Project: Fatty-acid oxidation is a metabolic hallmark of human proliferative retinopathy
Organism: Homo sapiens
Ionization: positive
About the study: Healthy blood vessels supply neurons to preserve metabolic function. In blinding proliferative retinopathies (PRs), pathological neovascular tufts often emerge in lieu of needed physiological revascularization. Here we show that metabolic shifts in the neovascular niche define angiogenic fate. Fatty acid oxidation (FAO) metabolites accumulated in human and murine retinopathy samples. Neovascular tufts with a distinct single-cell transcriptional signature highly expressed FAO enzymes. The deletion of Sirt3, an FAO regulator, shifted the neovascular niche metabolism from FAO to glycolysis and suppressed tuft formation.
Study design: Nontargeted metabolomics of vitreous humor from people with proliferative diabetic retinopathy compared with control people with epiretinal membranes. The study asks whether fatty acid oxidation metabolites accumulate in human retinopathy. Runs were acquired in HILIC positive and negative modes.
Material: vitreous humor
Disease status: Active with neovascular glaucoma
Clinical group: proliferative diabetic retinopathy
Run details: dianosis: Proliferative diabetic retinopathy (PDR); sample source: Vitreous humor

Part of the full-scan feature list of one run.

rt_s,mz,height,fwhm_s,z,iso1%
73,336.311,7.3e5,5,1,16
73,364.342,6.8e5,4,1,22
73,421.223,5.4e5,5,1,21
73,338.342,1.7e5,37,-,-
73,416.268,2.2e5,5,1,18
73,466.281,1.1e5,5,1,20
74,341.266,1.2e5,5,1,20
74,443.205,1.1e5,7,-,-
77,493.280,1.5e5,6,1,24
77,488.325,1.4e5,7,1,22
77,218.987,1.3e5,6,-,-
77,436.400,9.3e4,7,1,29
77,391.342,9.2e4,7,1,20
78,408.368,3.4e5,8,-,-
78,140.107,1.3e6,15,-,-
78,380.337,4.3e5,8,1,18
78,465.249,3.2e5,5,1,24
78,363.310,2.8e5,7,1,25
78,385.292,1.7e5,6,-,-
78,173.081,1.2e5,2,-,-
79,460.294,2.5e5,8,1,21
79,85.076,3.7e5,4,-,-
79,110.071,1.5e5,3,-,-
80,123.092,7.2e5,44,-,-
80,158.117,9.6e4,81,-,-
82,123.079,3.7e5,2,-,-
82,82.052,3.3e5,4,-,-
82,385.178,1.6e5,6,1,20
84,217.107,1.1e6,8,-,-
84,371.163,2.2e5,7,1,18
84,482.405,1.1e5,84,-,-
85,532.351,1.0e5,4,-,-
85,452.394,3.4e5,5,1,27
86,424.363,5.9e5,4,1,21
86,357.147,2.1e5,8,1,20
86,504.320,1.7e5,4,1,25
87,82.052,3.9e5,5,-,-
87,123.079,3.6e5,2,-,-
87,85.076,2.4e5,2,-,-
89,217.107,1.2e6,5,-,-
